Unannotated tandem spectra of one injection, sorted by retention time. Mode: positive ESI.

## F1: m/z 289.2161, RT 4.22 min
M/Z & I \\
69.0706 & 13 \\
81.0704 & 17 \\
93.0702 & 19 \\
95.0859 & 58 \\
107.0858 & 39 \\
109.1014 & 40 \\
121.1014 & 59 \\
123.1171 & 20 \\
133.1012 & 24 \\
135.1168 & 67 \\
147.1168 & 25 \\
149.1325 & 26 \\
159.1168 & 17 \\
161.1321 & 17 \\
173.1321 & 16 \\
187.1479 & 21 \\
243.2106 & 100 \\
289.2163 & 25 \\

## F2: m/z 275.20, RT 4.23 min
M/Z & I \\
67.0548 & 30 \\
69.0704 & 25 \\
79.0548 & 25 \\
81.0704 & 53 \\
91.0545 & 45 \\
93.0703 & 38 \\
95.0858 & 35 \\
105.0701 & 85 \\
107.0859 & 35 \\
119.0857 & 87 \\
121.1015 & 25 \\
131.0854 & 32 \\
133.1011 & 97 \\
145.1008 & 29 \\
147.1168 & 76 \\
159.1167 & 31 \\
161.1324 & 27 \\
275.2005 & 100 \\

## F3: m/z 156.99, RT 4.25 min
M/Z & I \\
74.9381 & 28 \\
78.9975 & 18 \\
92.9484 & 9 \\
97.0079 & 31 \\
106.9922 & 96 \\
110.0715 & 3 \\
113.9640 & 3 \\
115.9642 & 96 \\
125.0026 & 100 \\
126.9554 & 4 \\
133.9746 & 17 \\

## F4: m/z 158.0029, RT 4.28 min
M/Z & I \\
55.9351 & 16 \\
74.9381 & 6 \\
76.9336 & 3 \\
78.9975 & 19 \\
90.9481 & 4 \\
97.0080 & 29 \\
102.0917 & 4 \\
106.9922 & 100 \\
107.9507 & 3 \\
115.9643 & 16 \\
117.9597 & 9 \\
125.0026 & 93 \\
128.9508 & 20 \\
135.9454 & 11 \\
146.9613 & 6 \\
153.9558 & 3 \\

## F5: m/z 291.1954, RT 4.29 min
M/Z & I \\
55.0550 & 28 \\
67.0549 & 39 \\
79.0548 & 45 \\
81.0704 & 62 \\
91.0546 & 33 \\
93.0703 & 33 \\
105.0702 & 29 \\
107.0859 & 37 \\
109.0651 & 58 \\
117.0701 & 34 \\
119.0857 & 68 \\
121.0650 & 29 \\
121.1015 & 28 \\
131.0856 & 32 \\
135.0806 & 100 \\
145.1012 & 40 \\
147.0805 & 42 \\
149.0960 & 30 \\

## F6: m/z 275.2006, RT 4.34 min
M/Z & I \\
55.0549 & 22 \\
67.0549 & 27 \\
69.0705 & 31 \\
81.0703 & 47 \\
91.0546 & 43 \\
93.0702 & 29 \\
95.0859 & 42 \\
105.0701 & 76 \\
107.0857 & 33 \\
119.0857 & 64 \\
121.1011 & 22 \\
131.0854 & 32 \\
133.1012 & 100 \\
145.1011 & 46 \\
147.1169 & 82 \\
159.1167 & 34 \\
161.1325 & 23 \\
275.2000 & 88 \\

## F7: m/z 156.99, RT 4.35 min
M/Z & I \\
53.9398 & 3 \\
74.9380 & 29 \\
78.9975 & 18 \\
92.9484 & 9 \\
97.0079 & 32 \\
106.9922 & 90 \\
115.9642 & 93 \\
125.0026 & 100 \\
126.9555 & 4 \\
133.9746 & 17 \\

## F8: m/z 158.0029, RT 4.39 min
M/Z & I \\
55.9351 & 15 \\
74.9381 & 7 \\
76.9335 & 3 \\
78.9975 & 21 \\
90.9481 & 4 \\
97.0079 & 30 \\
102.0916 & 4 \\
106.9922 & 100 \\
107.9506 & 3 \\
115.9642 & 19 \\
117.9596 & 11 \\
125.0026 & 100 \\
128.9508 & 20 \\
135.9452 & 10 \\
146.9613 & 5 \\
153.9558 & 3 \\

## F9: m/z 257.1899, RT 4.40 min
M/Z & I \\
95.0859 & 26 \\
107.0858 & 23 \\
119.0857 & 35 \\
121.1013 & 83 \\
133.1013 & 26 \\
135.0803 & 23 \\
145.1011 & 38 \\
157.1012 & 50 \\
159.1168 & 52 \\
171.1167 & 32 \\
173.1324 & 88 \\
183.1169 & 34 \\
197.1324 & 27 \\
199.1481 & 67 \\
213.1635 & 31 \\
215.1790 & 32 \\
239.1793 & 34 \\
257.1898 & 100 \\

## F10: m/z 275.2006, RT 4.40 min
M/Z & I \\
81.0704 & 24 \\
93.0703 & 31 \\
95.0859 & 25 \\
105.0701 & 31 \\
107.0858 & 33 \\
119.0856 & 40 \\
121.1014 & 39 \\
131.0856 & 23 \\
133.1012 & 44 \\
135.0804 & 20 \\
145.1013 & 24 \\
147.1167 & 29 \\
157.1012 & 24 \\
159.1168 & 37 \\
173.1324 & 59 \\
174.1363 & 19 \\
235.1690 & 100 \\
275.2002 & 25 \\

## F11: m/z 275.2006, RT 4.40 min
M/Z & I \\
81.0703 & 25 \\
93.0703 & 24 \\
95.0859 & 28 \\
105.0702 & 44 \\
107.0858 & 36 \\
119.0856 & 50 \\
121.1012 & 38 \\
131.0855 & 39 \\
133.1013 & 63 \\
135.0804 & 30 \\
145.1011 & 39 \\
147.1167 & 45 \\
157.1011 & 37 \\
159.1167 & 55 \\
173.1324 & 100 \\
199.1478 & 23 \\
257.1899 & 23 \\
275.2001 & 48 \\

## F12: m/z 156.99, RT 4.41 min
M/Z & I \\
72.9377 & 3 \\
74.9381 & 30 \\
78.9975 & 18 \\
92.9484 & 10 \\
97.0079 & 30 \\
106.9922 & 94 \\
110.0716 & 4 \\
115.9642 & 96 \\
125.0026 & 100 \\
126.9555 & 3 \\
133.9746 & 16 \\
142.0776 & 5 \\

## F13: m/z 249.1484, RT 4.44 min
M/Z & I \\
79.0547 & 10 \\
81.0704 & 15 \\
93.0703 & 3 \\
95.0858 & 6 \\
105.0702 & 3 \\
107.0858 & 18 \\
109.0652 & 6 \\
111.0441 & 10 \\
119.0859 & 5 \\
125.0599 & 5 \\
135.0805 & 5 \\
137.0596 & 100 \\
138.0630 & 6 \\
151.0753 & 4 \\
185.1331 & 5 \\
203.9382 & 3 \\
226.9267 & 3 \\
226.9534 & 3 \\

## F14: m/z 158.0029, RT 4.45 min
M/Z & I \\
55.9351 & 15 \\
74.9381 & 8 \\
76.9335 & 3 \\
78.9975 & 19 \\
90.9481 & 3 \\
97.0079 & 31 \\
102.0917 & 4 \\
106.9922 & 100 \\
107.9507 & 3 \\
115.9643 & 22 \\
117.9596 & 12 \\
125.0026 & 100 \\
128.9508 & 19 \\
133.9746 & 4 \\
135.9453 & 9 \\
146.9613 & 5 \\
153.9558 & 3 \\

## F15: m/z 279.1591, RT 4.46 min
M/Z & I \\
81.0703 & 4 \\
93.0703 & 3 \\
95.0859 & 5 \\
119.0857 & 5 \\
133.1013 & 5 \\
147.1170 & 3 \\
149.0233 & 6 \\
159.1167 & 24 \\
163.0752 & 15 \\
173.1324 & 100 \\
174.1357 & 9 \\
175.1479 & 4 \\
177.0909 & 7 \\
201.1273 & 26 \\
219.1378 & 47 \\
220.1411 & 4 \\
233.1532 & 5 \\

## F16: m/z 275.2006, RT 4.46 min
M/Z & I \\
65.0907 & 22 \\
69.0706 & 24 \\
79.0548 & 26 \\
81.0703 & 39 \\
91.0546 & 43 \\
93.0703 & 39 \\
95.0859 & 41 \\
105.0702 & 73 \\
107.0858 & 39 \\
119.0857 & 78 \\
121.1014 & 25 \\
131.0857 & 28 \\
133.1011 & 96 \\
145.1010 & 33 \\
147.1167 & 70 \\
159.1169 & 37 \\
161.1328 & 29 \\
275.2003 & 100 \\

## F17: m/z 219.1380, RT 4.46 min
M/Z & I \\
95.0859 & 5 \\
105.0701 & 6 \\
117.0700 & 6 \\
119.0857 & 12 \\
131.0855 & 15 \\
133.1012 & 7 \\
145.0647 & 6 \\
145.1011 & 8 \\
157.1010 & 5 \\
159.0809 & 5 \\
159.1167 & 72 \\
160.1199 & 6 \\
163.0752 & 22 \\
173.1323 & 100 \\
174.1358 & 10 \\
177.0910 & 9 \\
201.1272 & 18 \\
219.1377 & 23 \\

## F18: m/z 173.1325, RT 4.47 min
M/Z & I \\
105.0700 & 1 \\
117.0700 & 1 \\
119.0856 & 2 \\
131.0856 & 15 \\
131.9301 & 1 \\
132.0889 & 1 \\
132.9547 & 1 \\
143.0854 & 2 \\
144.0934 & 2 \\
145.1012 & 15 \\
146.1046 & 1 \\
149.9404 & 1 \\
150.0143 & 1 \\
150.9654 & 1 \\
158.1090 & 23 \\
159.1129 & 2 \\
171.1167 & 1 \\
173.1324 & 100 \\

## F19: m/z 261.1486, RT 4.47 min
M/Z & I \\
93.0703 & 16 \\
95.0860 & 6 \\
119.0857 & 6 \\
131.0857 & 13 \\
133.1013 & 8 \\
145.0648 & 16 \\
145.1012 & 7 \\
147.1169 & 6 \\
153.0909 & 9 \\
159.0804 & 26 \\
159.1167 & 17 \\
173.1325 & 100 \\
174.1359 & 9 \\
177.0909 & 7 \\
183.1171 & 5 \\
201.1274 & 84 \\
202.1308 & 7 \\
233.1533 & 6 \\

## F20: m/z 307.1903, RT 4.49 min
M/Z & I \\
55.0550 & 15 \\
57.0342 & 22 \\
67.0549 & 13 \\
81.0704 & 19 \\
83.0496 & 77 \\
91.0546 & 10 \\
93.0702 & 16 \\
95.0859 & 11 \\
105.0704 & 11 \\
107.0495 & 11 \\
107.0857 & 12 \\
111.0443 & 100 \\
119.0856 & 12 \\
131.0855 & 9 \\
133.1014 & 10 \\
135.0807 & 9 \\
147.0805 & 10 \\
177.1270 & 9 \\

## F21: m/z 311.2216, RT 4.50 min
M/Z & I \\
55.0550 & 11 \\
57.0706 & 14 \\
67.0549 & 8 \\
81.0704 & 9 \\
83.0860 & 11 \\
95.0495 & 21 \\
95.0859 & 8 \\
97.1016 & 10 \\
98.0966 & 9 \\
107.0859 & 13 \\
111.0443 & 16 \\
125.0960 & 10 \\
149.0961 & 17 \\
163.1117 & 18 \\
209.1172 & 100 \\
223.1328 & 14 \\
237.1118 & 22 \\
275.2004 & 14 \\

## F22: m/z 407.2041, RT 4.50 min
M/Z & I \\
77.0808 & 3 \\
81.0706 & 4 \\
95.0858 & 4 \\
95.1009 & 4 \\
109.1013 & 4 \\
121.1014 & 3 \\
134.9073 & 4 \\
156.0233 & 3 \\
189.0055 & 4 \\
211.0941 & 100 \\
212.1173 & 5 \\
213.1234 & 4 \\
219.0995 & 16 \\
337.7427 & 3 \\
407.2021 & 97 \\

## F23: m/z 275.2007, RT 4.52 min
M/Z & I \\
67.0549 & 28 \\
71.0861 & 34 \\
79.0547 & 27 \\
81.0703 & 32 \\
91.0547 & 43 \\
93.0702 & 35 \\
95.0860 & 40 \\
105.0701 & 72 \\
107.0859 & 31 \\
119.0857 & 65 \\
131.0857 & 27 \\
133.1012 & 100 \\
145.1012 & 32 \\
147.1168 & 57 \\
159.1167 & 49 \\
161.0959 & 34 \\
163.1116 & 26 \\
275.2004 & 95 \\

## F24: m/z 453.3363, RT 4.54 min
M/Z & I \\
93.0704 & 38 \\
95.0858 & 61 \\
107.0859 & 64 \\
109.1015 & 55 \\
119.0857 & 64 \\
121.1014 & 51 \\
133.1011 & 47 \\
135.1167 & 34 \\
145.1011 & 41 \\
147.1168 & 42 \\
159.1168 & 51 \\
161.1324 & 38 \\
173.1326 & 34 \\
175.1479 & 38 \\
187.1480 & 55 \\
189.1635 & 85 \\
201.1635 & 100 \\
215.1792 & 35 \\

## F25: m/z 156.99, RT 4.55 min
M/Z & I \\
74.9381 & 29 \\
78.9975 & 14 \\
92.9485 & 10 \\
97.0079 & 26 \\
106.9922 & 78 \\
115.9643 & 100 \\
125.0026 & 84 \\
126.9555 & 4 \\
133.9746 & 18 \\

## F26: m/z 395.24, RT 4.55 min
M/Z & I \\
98.0967 & 100 \\
99.1002 & 4 \\
182.1539 & 15 \\
311.1169 & 50 \\
312.1189 & 4 \\
335.2183 & 3 \\
395.2383 & 4 \\

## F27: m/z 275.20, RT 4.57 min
M/Z & I \\
55.0548 & 20 \\
67.0547 & 23 \\
69.0704 & 20 \\
79.0547 & 17 \\
81.0704 & 33 \\
91.0546 & 40 \\
93.0702 & 28 \\
95.0859 & 23 \\
105.0701 & 71 \\
107.0856 & 26 \\
119.0856 & 65 \\
121.1015 & 18 \\
131.0856 & 20 \\
133.1011 & 100 \\
145.1010 & 30 \\
147.1167 & 70 \\
161.1322 & 17 \\
275.2001 & 73 \\

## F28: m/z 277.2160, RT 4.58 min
M/Z & I \\
55.0550 & 23 \\
67.0548 & 45 \\
69.0704 & 31 \\
79.0547 & 44 \\
81.0703 & 65 \\
83.0860 & 24 \\
93.0702 & 100 \\
95.0858 & 67 \\
105.0700 & 28 \\
107.0857 & 76 \\
109.1013 & 31 \\
119.0857 & 29 \\
121.1013 & 76 \\
133.1007 & 36 \\
135.1168 & 61 \\
147.1165 & 29 \\
149.1324 & 36 \\
277.2152 & 49 \\

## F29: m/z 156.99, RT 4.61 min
M/Z & I \\
74.9380 & 31 \\
78.9975 & 14 \\
92.9484 & 9 \\
97.0079 & 26 \\
106.9921 & 79 \\
115.9641 & 100 \\
125.0025 & 83 \\
126.9554 & 3 \\
133.9745 & 17 \\

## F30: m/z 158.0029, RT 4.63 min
M/Z & I \\
55.9351 & 14 \\
74.9381 & 9 \\
76.9335 & 4 \\
78.9975 & 17 \\
90.9480 & 3 \\
97.0079 & 31 \\
102.0916 & 4 \\
106.9922 & 93 \\
115.9642 & 21 \\
117.9596 & 11 \\
125.0026 & 100 \\
128.9508 & 17 \\
133.9744 & 3 \\
135.9453 & 9 \\
146.9612 & 5 \\

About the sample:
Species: Euphorbiaceae
Acquired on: Q-Exactive Plus
Preparation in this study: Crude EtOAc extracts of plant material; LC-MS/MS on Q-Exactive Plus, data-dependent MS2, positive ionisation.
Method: Q-Exactive Plus, ddMS2, positive mode
Material: plant crude extract
Extract: ethyl acetate
Setting: New Caledonia
Project: New Caledonian Euphorbiaceae part2
Repository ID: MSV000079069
